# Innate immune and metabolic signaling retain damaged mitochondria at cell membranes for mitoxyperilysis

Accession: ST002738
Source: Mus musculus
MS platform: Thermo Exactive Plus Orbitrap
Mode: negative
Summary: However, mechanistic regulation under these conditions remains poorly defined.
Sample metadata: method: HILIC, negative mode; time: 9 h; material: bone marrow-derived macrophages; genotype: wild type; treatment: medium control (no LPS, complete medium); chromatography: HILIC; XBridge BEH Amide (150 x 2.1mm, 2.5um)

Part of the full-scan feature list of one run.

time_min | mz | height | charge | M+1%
21.00 | 867.807 | 1.2e5 | 2 | 84
21.00 | 772.279 | 6.4e4 | - | -
21.00 | 794.896 | 6.1e4 | 2 | 85
21.04 | 61.988 | 5.5e5 | - | -
21.04 | 760.259 | 1.3e5 | 3 | 85
21.04 | 833.289 | 1.2e5 | 2 | 70
21.04 | 883.814 | 1.2e5 | 2 | 76
21.04 | 793.942 | 6.3e4 | 3 | 79
21.09 | 560.695 | 5.2e5 | 2 | 54
21.09 | 172.958 | 4.9e5 | - | -
21.09 | 196.994 | 4.9e5 | - | -
21.09 | 826.078 | 2.2e5 | 2 | 51
21.09 | 825.911 | 1.9e5 | 3 | 134
21.09 | 154.948 | 1.8e5 | - | -
21.09 | 708.066 | 1.7e5 | - | -
21.09 | 708.209 | 1.5e5 | - | -
21.09 | 820.952 | 1.4e5 | 3 | 136
21.09 | 707.779 | 1.3e5 | - | -
21.09 | 707.923 | 1.1e5 | - | -
21.09 | 708.353 | 8.1e4 | - | -
21.09 | 431.189 | 5.3e4 | - | -
21.13 | 155.002 | 4.9e5 | - | -
21.13 | 781.782 | 3.8e5 | - | -
21.13 | 688.731 | 3.2e5 | 2 | 51
21.13 | 438.173 | 2.7e5 | 1 | 15
21.13 | 888.831 | 2.6e5 | 2 | 87
21.13 | 638.206 | 2.1e5 | 2 | 60
21.13 | 807.618 | 7.3e4 | - | -
21.13 | 845.628 | 4.4e4 | 3 | 77
21.17 | 816.280 | 2.5e5 | 3 | 100
21.17 | 560.712 | 2.4e5 | 2 | 46
21.17 | 883.319 | 9.1e4 | - | -
21.17 | 555.697 | 5.9e4 | - | -
21.21 | 505.172 | 7.4e4 | 2 | 42
21.21 | 739.746 | 5.8e4 | - | -
21.25 | 483.675 | 1.3e5 | - | -
21.25 | 790.271 | 1.3e5 | 2 | 55
21.25 | 849.761 | 1.1e5 | - | -
21.25 | 556.195 | 1.0e5 | 2 | 53
21.25 | 453.664 | 6.0e4 | - | -
21.25 | 475.162 | 4.1e4 | - | -
21.29 | 711.236 | 3.2e5 | 2 | 59
21.29 | 761.762 | 2.1e5 | 2 | 72
21.29 | 761.516 | 4.8e4 | 2 | 96
21.29 | 862.303 | 4.6e4 | - | -
21.33 | 671.264 | 3.1e5 | - | -
21.33 | 840.629 | 2.8e5 | 3 | 113
21.33 | 657.249 | 2.2e5 | 1 | 25
21.33 | 806.949 | 9.9e4 | 3 | 106
21.33 | 469.143 | 7.4e4 | - | -
21.38 | 812.776 | 2.9e5 | 2 | 67
21.38 | 896.809 | 1.9e5 | 2 | 66
21.38 | 575.700 | 1.9e5 | - | -
21.38 | 863.301 | 1.8e5 | 2 | 85
21.38 | 116.929 | 6.1e4 | - | -
21.38 | 803.771 | 4.7e4 | - | -
21.42 | 584.268 | 1.9e5 | 1 | 28
21.42 | 633.743 | 8.7e4 | - | -
21.42 | 648.748 | 6.2e4 | - | -
21.42 | 831.799 | 4.1e4 | - | -
21.46 | 160.062 | 4.4e5 | - | -
21.46 | 796.945 | 3.5e5 | 3 | 90
21.46 | 868.298 | 3.2e5 | 1 | 35
21.46 | 728.749 | 2.9e5 | 2 | 64
21.46 | 568.692 | 2.8e5 | 2 | 39
21.46 | 463.654 | 2.0e5 | 2 | 33
21.46 | 100.040 | 1.2e5 | - | -
21.46 | 554.695 | 1.0e5 | - | -
21.46 | 636.225 | 8.5e4 | - | -
21.46 | 801.617 | 8.1e4 | 3 | 131
21.46 | 413.130 | 7.1e4 | - | -
21.46 | 493.664 | 6.7e4 | - | -
21.46 | 488.211 | 5.9e4 | - | -
21.46 | 154.051 | 4.4e4 | - | -
21.50 | 166.984 | 4.6e5 | - | -
21.50 | 635.681 | 3.2e5 | 2 | 51
21.50 | 620.717 | 2.9e5 | - | -
21.50 | 600.226 | 2.2e5 | - | -
21.50 | 230.126 | 1.5e5 | - | -
21.50 | 737.221 | 1.5e5 | 2 | 66
21.50 | 585.156 | 1.4e5 | 2 | 44
21.50 | 864.640 | 7.4e4 | 3 | 118
21.50 | 649.231 | 6.9e4 | - | -
21.50 | 76.970 | 6.5e4 | - | -
21.54 | 174.947 | 6.3e5 | - | -
21.54 | 94.981 | 5.5e5 | - | -
21.58 | 826.624 | 3.2e5 | 3 | 88
21.58 | 874.815 | 9.3e4 | - | -
21.58 | 508.179 | 7.6e4 | 2 | 61
21.58 | 831.297 | 5.3e4 | - | -
21.62 | 237.091 | 4.5e5 | - | -
21.62 | 484.659 | 4.5e5 | 2 | 38
21.62 | 475.654 | 2.4e5 | 2 | 38
21.62 | 454.649 | 2.3e5 | 2 | 48
21.62 | 560.184 | 2.3e5 | - | -
21.62 | 792.263 | 2.3e5 | - | -
21.62 | 514.669 | 2.3e5 | 2 | 37
21.62 | 565.194 | 2.0e5 | - | -
21.62 | 842.789 | 1.3e5 | 2 | 75
21.62 | 671.264 | 1.2e5 | - | -
21.62 | 505.664 | 8.5e4 | 2 | 41
21.62 | 282.157 | 5.2e4 | - | -
21.67 | 641.740 | 6.8e5 | 2 | 62
21.67 | 716.708 | 2.4e5 | - | -
21.67 | 535.182 | 2.0e5 | 2 | 49
21.67 | 565.696 | 6.3e4 | - | -
21.71 | 231.979 | 6.0e5 | - | -
21.71 | 867.807 | 4.4e5 | 2 | 80
21.71 | 636.724 | 2.0e5 | - | -
21.71 | 586.200 | 1.5e5 | - | -
21.71 | 235.974 | 9.5e4 | - | -
21.75 | 534.691 | 2.3e5 | - | -
21.75 | 380.168 | 1.3e5 | - | -
21.75 | 227.005 | 4.3e4 | - | -
21.87 | 494.157 | 1.1e6 | 2 | 38
21.87 | 533.191 | 4.9e5 | 2 | 42
21.87 | 464.146 | 4.6e5 | 2 | 36
21.87 | 160.062 | 3.9e5 | - | -
21.87 | 544.680 | 3.6e5 | - | -
21.87 | 485.151 | 9.2e4 | - | -
21.87 | 434.136 | 8.7e4 | - | -
21.87 | 455.140 | 6.5e4 | 2 | 32
21.87 | 323.098 | 4.6e4 | - | -
21.92 | 121.030 | 2.9e5 | - | -
21.92 | 100.040 | 9.4e4 | - | -
21.92 | 616.211 | 6.4e4 | - | -
21.92 | 201.136 | 6.3e4 | - | -
21.92 | 535.674 | 6.0e4 | - | -
21.96 | 542.220 | 1.7e5 | - | -
22.00 | 545.172 | 1.1e6 | - | -
22.00 | 134.047 | 4.2e5 | 1 | 4
22.00 | 242.151 | 1.9e5 | - | -
22.04 | 258.182 | 1.4e5 | - | -
22.04 | 595.697 | 1.1e5 | - | -
22.04 | 76.012 | 8.3e4 | - | -
22.04 | 69.009 | 7.2e4 | - | -
22.08 | 584.208 | 4.1e5 | 2 | 40
22.08 | 575.184 | 6.5e4 | - | -
22.08 | 627.792 | 6.4e4 | 2 | 58
22.17 | 767.279 | 1.1e5 | - | -
22.17 | 168.043 | 9.2e4 | - | -
22.17 | 467.188 | 5.7e4 | - | -
22.17 | 527.209 | 4.3e4 | - | -
22.21 | 626.201 | 2.4e5 | - | -
22.21 | 556.237 | 1.8e5 | - | -
22.25 | 159.114 | 5.3e5 | - | -
22.25 | 122.036 | 5.5e4 | - | -
22.34 | 579.163 | 1.7e5 | 2 | 37
22.34 | 613.337 | 8.7e4 | 2 | 58
22.34 | 168.043 | 5.3e4 | - | -
22.38 | 227.101 | 7.0e5 | 1 | 7
22.38 | 341.192 | 2.1e5 | - | -
22.38 | 146.095 | 1.9e5 | - | -
22.38 | 313.186 | 1.5e5 | - | -
22.38 | 557.305 | 9.0e4 | - | -
22.38 | 185.091 | 8.6e4 | - | -
22.38 | 203.057 | 7.9e4 | - | -
22.38 | 319.059 | 7.6e4 | - | -
22.38 | 187.120 | 6.5e4 | - | -
22.38 | 321.060 | 5.9e4 | - | -
22.38 | 175.109 | 5.6e4 | - | -
22.38 | 202.120 | 5.5e4 | - | -
22.38 | 173.129 | 5.0e4 | - | -
22.38 | 467.175 | 4.4e4 | - | -
22.38 | 319.064 | 4.1e4 | - | -
22.42 | 72.993 | 1.3e6 | - | -
22.42 | 117.019 | 1.1e6 | 1 | 3
22.42 | 85.004 | 1.0e6 | - | -
22.42 | 625.188 | 8.3e4 | - | -
22.46 | 114.020 | 3.8e5 | - | -
22.46 | 88.004 | 1.9e5 | - | -
22.46 | 103.004 | 1.8e5 | - | -
22.46 | 90.020 | 1.5e5 | - | -
22.46 | 112.004 | 1.1e5 | - | -
22.46 | 91.004 | 8.8e4 | - | -
22.46 | 103.999 | 6.3e4 | - | -
22.46 | 143.083 | 5.9e4 | - | -
22.46 | 161.093 | 5.3e4 | - | -
22.46 | 103.015 | 4.3e4 | - | -
22.50 | 156.078 | 5.1e5 | 1 | 5
22.50 | 255.107 | 4.1e5 | 1 | 8
22.50 | 293.063 | 2.3e5 | - | -
22.50 | 174.101 | 1.9e5 | - | -
22.50 | 369.198 | 1.5e5 | 1 | 14
22.50 | 209.081 | 1.4e5 | - | -
22.50 | 338.989 | 1.2e5 | - | -
22.50 | 347.216 | 1.0e5 | - | -
22.50 | 265.057 | 1.0e5 | - | -
22.50 | 383.193 | 7.9e4 | - | -
22.50 | 296.082 | 7.5e4 | - | -
22.50 | 155.066 | 6.8e4 | - | -
22.50 | 176.936 | 6.4e4 | - | -
22.50 | 445.193 | 5.3e4 | - | -
22.50 | 521.327 | 5.2e4 | - | -
22.54 | 132.868 | 8.9e5 | - | -
22.54 | 307.151 | 7.2e5 | 1 | 12
22.54 | 111.009 | 5.0e5 | - | -
22.54 | 146.046 | 3.5e5 | 1 | 4
22.54 | 123.902 | 2.5e5 | - | -
22.54 | 271.081 | 1.7e5 | - | -
22.54 | 134.866 | 1.7e5 | - | -
22.54 | 231.063 | 1.5e5 | - | -
22.54 | 125.900 | 1.1e5 | - | -
22.54 | 134.018 | 9.6e4 | - | -
22.54 | 173.009 | 8.7e4 | - | -
22.54 | 356.103 | 8.0e4 | - | -
22.54 | 125.899 | 7.3e4 | - | -
22.54 | 202.950 | 7.3e4 | - | -
22.54 | 230.980 | 6.9e4 | - | -
22.54 | 265.075 | 5.2e4 | - | -
22.54 | 505.988 | 4.6e4 | - | -
22.54 | 135.030 | 4.6e4 | - | -
22.54 | 195.051 | 4.4e4 | - | -
22.58 | 134.865 | 4.2e5 | - | -
22.58 | 136.863 | 2.0e5 | - | -
22.58 | 194.947 | 8.5e4 | - | -
22.63 | 535.646 | 2.5e5 | 2 | 43
22.79 | 421.123 | 2.8e5 | 1 | 12
22.79 | 405.149 | 1.4e5 | 1 | 13
22.79 | 359.123 | 7.5e4 | - | -
22.79 | 443.105 | 7.0e4 | - | -
22.83 | 485.199 | 1.3e6 | 1 | 18
22.83 | 583.176 | 6.8e4 | - | -
23.08 | 216.928 | 6.1e4 | - | -
23.13 | 106.041 | 4.8e5 | - | -
23.13 | 122.036 | 1.2e5 | - | -
23.13 | 110.036 | 6.1e4 | - | -
23.13 | 220.971 | 5.4e4 | - | -
23.13 | 127.051 | 5.1e4 | - | -
23.13 | 124.052 | 4.6e4 | - | -
23.13 | 140.047 | 4.4e4 | - | -
23.17 | 109.041 | 5.4e5 | 1 | 3
23.17 | 92.025 | 2.5e5 | 1 | 3
23.17 | 95.025 | 2.4e5 | - | -
23.17 | 107.025 | 2.4e5 | - | -
23.17 | 97.041 | 2.4e5 | - | -
23.17 | 91.030 | 2.3e5 | - | -
23.17 | 82.030 | 2.1e5 | - | -
23.17 | 125.036 | 1.9e5 | - | -
23.17 | 65.998 | 1.6e5 | - | -
23.17 | 65.014 | 1.6e5 | - | -
23.17 | 136.052 | 1.2e5 | - | -
23.17 | 99.006 | 1.1e5 | - | -
23.17 | 134.036 | 9.3e4 | - | -
23.17 | 137.036 | 9.0e4 | - | -
23.17 | 148.052 | 6.7e4 | - | -
23.17 | 152.047 | 6.5e4 | - | -
23.17 | 121.041 | 6.4e4 | - | -
23.17 | 123.020 | 5.6e4 | - | -
23.17 | 139.051 | 5.3e4 | - | -
23.17 | 112.040 | 4.4e4 | - | -
23.17 | 115.051 | 4.4e4 | - | -
23.17 | 110.025 | 4.3e4 | - | -
23.42 | 115.004 | 8.6e4 | - | -
23.42 | 155.046 | 5.8e4 | - | -
23.46 | 111.020 | 2.4e5 | - | -
23.46 | 99.020 | 1.8e5 | - | -
23.46 | 108.020 | 1.1e5 | - | -
23.46 | 129.031 | 6.7e4 | - | -
23.46 | 141.031 | 6.7e4 | - | -
23.46 | 138.031 | 4.3e4 | - | -
23.71 | 86.025 | 3.9e5 | - | -
23.71 | 113.036 | 2.9e5 | - | -
23.71 | 84.009 | 2.8e5 | - | -
23.71 | 102.020 | 2.1e5 | - | -
23.71 | 69.009 | 7.8e4 | - | -
23.76 | 114.020 | 4.0e5 | - | -
23.76 | 96.009 | 4.0e5 | - | -
23.76 | 100.004 | 2.3e5 | - | -
23.76 | 116.035 | 2.2e5 | 1 | 3
23.76 | 88.004 | 2.1e5 | - | -
23.76 | 130.015 | 6.1e4 | - | -
23.84 | 174.947 | 3.3e5 | - | -
23.84 | 236.971 | 3.1e5 | - | -
23.88 | 118.015 | 4.4e4 | - | -
24.01 | 85.004 | 1.2e6 | - | -
24.01 | 234.976 | 8.9e5 | - | -
24.01 | 112.004 | 1.0e5 | - | -
24.05 | 90.020 | 3.4e5 | - | -
24.22 | 235.979 | 4.5e4 | - | -
24.51 | 115.004 | 7.3e4 | - | -
25.02 | 208.935 | 8.6e4 | - | -
25.35 | 162.839 | 1.1e5 | - | -
25.35 | 210.932 | 5.5e4 | - | -
25.35 | 304.909 | 4.2e4 | - | -
25.39 | 160.842 | 1.1e5 | - | -
25.52 | 268.942 | 2.0e5 | - | -
25.52 | 249.978 | 1.2e5 | - | -
25.98 | 683.271 | 6.6e5 | 1 | 26
26.53 | 88.988 | 5.2e5 | - | -
27.11 | 202.029 | 2.0e5 | - | -
27.24 | 162.839 | 6.3e4 | - | -
27.49 | 283.028 | 1.3e5 | - | -
27.61 | 238.990 | 2.2e5 | - | -
27.61 | 157.036 | 6.7e4 | 1 | 17
27.61 | 178.960 | 6.2e4 | - | -
27.61 | 233.015 | 6.0e4 | 1 | 15
27.61 | 301.026 | 5.4e4 | 1 | 26
27.70 | 343.037 | 2.7e5 | 1 | 21
27.74 | 156.999 | 3.9e5 | 1 | 9
27.74 | 172.994 | 1.1e5 | 1 | 13
27.74 | 215.005 | 8.7e4 | - | -
27.74 | 381.001 | 7.7e4 | - | -
27.74 | 159.015 | 6.3e4 | 1 | 13
27.74 | 170.979 | 5.7e4 | - | -
27.78 | 237.993 | 1.6e5 | - | -
27.78 | 217.020 | 1.5e5 | 1 | 14
27.78 | 178.978 | 5.8e4 | 1 | 11
27.78 | 238.981 | 4.9e4 | - | -
27.82 | 174.002 | 1.1e5 | - | -
27.86 | 254.948 | 2.4e5 | - | -
27.86 | 380.005 | 7.8e4 | - | -
27.99 | 91.004 | 8.8e4 | - | -
28.03 | 187.010 | 4.2e5 | - | -
28.03 | 379.004 | 2.5e5 | - | -
28.03 | 176.981 | 1.4e5 | - | -
29.20 | 202.029 | 2.3e5 | - | -
29.49 | 359.015 | 8.8e4 | - | -
30.12 | 174.993 | 2.6e5 | 1 | 3
30.20 | 220.996 | 7.7e4 | - | -
30.54 | 232.998 | 1.1e5 | - | -
30.66 | 115.004 | 4.3e4 | - | -
30.71 | 374.992 | 7.6e4 | - | -
30.71 | 189.980 | 6.0e4 | - | -
30.92 | 218.006 | 2.7e5 | - | -
30.92 | 202.987 | 1.3e5 | - | -
31.25 | 162.839 | 2.3e5 | - | -
31.25 | 160.842 | 2.2e5 | - | -
31.25 | 192.959 | 6.7e4 | - | -
31.25 | 299.006 | 6.3e4 | - | -
31.25 | 164.836 | 5.3e4 | - | -
31.29 | 115.004 | 4.3e4 | - | -
31.46 | 208.935 | 1.2e5 | - | -
32.21 | 115.004 | 5.3e4 | - | -
32.47 | 115.004 | 4.7e4 | - | -
33.93 | 174.955 | 4.5e4 | - | -
34.06 | 115.004 | 5.1e4 | - | -
34.86 | 115.004 | 4.1e4 | - | -
35.40 | 115.004 | 4.9e4 | - | -
35.91 | 115.004 | 5.0e4 | - | -
36.54 | 103.004 | 2.1e5 | - | -
36.54 | 115.004 | 5.8e4 | - | -
37.33 | 154.948 | 3.2e5 | - | -
37.58 | 115.004 | 5.4e4 | - | -
37.88 | 77.013 | 5.6e4 | - | -
38.09 | 115.004 | 5.8e4 | - | -
38.13 | 88.988 | 6.7e5 | - | -
38.29 | 118.999 | 4.2e4 | - | -
38.54 | 304.909 | 9.7e4 | - | -
38.59 | 149.009 | 9.8e4 | - | -
38.67 | 115.004 | 5.4e4 | - | -
39.21 | 160.842 | 2.4e5 | - | -
39.21 | 162.839 | 2.2e5 | - | -
39.25 | 233.979 | 9.0e4 | - | -
39.51 | 164.836 | 5.7e4 | - | -
39.67 | 129.056 | 3.5e5 | - | -
39.88 | 118.023 | 4.5e4 | - | -
40.34 | 103.999 | 1.9e5 | - | -
40.34 | 115.004 | 6.0e4 | - | -
40.97 | 115.004 | 5.6e4 | - | -
41.17 | 226.932 | 4.5e4 | - | -
41.26 | 188.949 | 6.4e4 | - | -
41.38 | 268.942 | 3.7e5 | - | -
41.38 | 99.009 | 9.2e4 | - | -
41.38 | 208.921 | 4.8e4 | - | -
41.51 | 230.980 | 8.7e4 | - | -
41.55 | 145.051 | 5.4e4 | - | -
41.64 | 61.988 | 6.9e5 | - | -
41.64 | 249.978 | 1.8e5 | - | -
41.68 | 101.024 | 2.3e5 | - | -
41.68 | 105.019 | 6.6e4 | - | -
41.72 | 207.967 | 6.6e4 | - | -
41.84 | 236.105 | 8.2e5 | - | -
41.84 | 221.155 | 5.8e5 | 1 | 12
41.84 | 309.171 | 4.3e5 | - | -
41.84 | 251.096 | 4.0e5 | - | -
41.84 | 220.147 | 1.7e5 | - | -
41.84 | 327.181 | 8.8e4 | - | -
41.84 | 329.152 | 8.4e4 | - | -
41.84 | 239.129 | 4.9e4 | - | -
41.84 | 103.015 | 4.5e4 | - | -
41.89 | 363.221 | 1.8e5 | - | -
41.89 | 329.233 | 1.0e5 | - | -
41.89 | 69.009 | 8.6e4 | - | -
41.89 | 215.165 | 6.9e4 | - | -
41.89 | 291.160 | 5.7e4 | - | -
41.93 | 171.139 | 1.1e6 | 1 | 7
41.93 | 86.025 | 5.8e5 | - | -
41.93 | 74.024 | 5.3e5 | - | -
41.93 | 113.036 | 4.4e5 | - | -
41.93 | 97.041 | 3.2e5 | - | -
41.93 | 185.155 | 3.1e5 | 1 | 9
41.93 | 95.025 | 3.0e5 | - | -
41.93 | 92.025 | 2.9e5 | - | -
41.93 | 84.009 | 2.8e5 | - | -
41.93 | 111.020 | 2.4e5 | - | -
41.93 | 125.036 | 2.0e5 | - | -
41.93 | 102.020 | 1.9e5 | - | -
41.93 | 107.025 | 1.8e5 | - | -
41.93 | 99.020 | 1.7e5 | - | -
